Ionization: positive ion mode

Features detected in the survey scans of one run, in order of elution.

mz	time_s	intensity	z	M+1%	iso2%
195.995	583	4.1e0	-	-	-
158.004	583	1.8e1	-	-	-
116.968	585	4.1e0	-	-	-
111.983	585	3.2e1	-	-	-
241.891	585	2.2e1	-	-	-
115.966	586	2.1e1	-	-	-
154.989	586	1.8e1	-	-	-
258.894	586	1.6e1	-	-	-
391.265	587	3.0e0	-	-	-
184.984	587	1.9e1	-	-	-
158.000	587	1.9e1	-	-	-
183.079	588	2.1e1	-	-	-
111.521	588	2.1e1	-	-	-
102.130	588	7.0e0	-	-	-
139.989	588	2.2e1	-	-	-
113.016	588	1.0e1	-	-	-
130.009	588	1.0e1	-	-	-
143.961	589	1.6e1	-	-	-
149.955	589	9.1e0	-	-	-
171.150	589	6.1e0	-	-	-
149.021	589	4.1e0	-	-	-
112.517	589	1.5e1	-	-	-
102.505	589	3.0e0	-	-	-
101.010	590	4.1e0	-	-	-
153.003	590	5.1e0	-	-	-
112.088	590	5.1e0	-	-	-
159.968	592	1.8e1	-	-	-
117.958	592	1.1e1	-	-	-
201.005	592	4.1e0	-	-	-
184.982	592	2.0e1	-	-	-
156.970	593	1.5e1	-	-	-
101.014	593	3.0e0	-	-	-
201.005	594	4.1e0	-	-	-
109.020	594	3.0e0	-	-	-
114.971	594	1.1e1	-	-	-
112.521	594	1.0e1	-	-	-
139.992	595	2.6e1	-	-	-
147.972	595	5.1e0	-	-	-
223.992	595	5.1e0	-	-	-
155.980	595	4.1e0	-	-	-
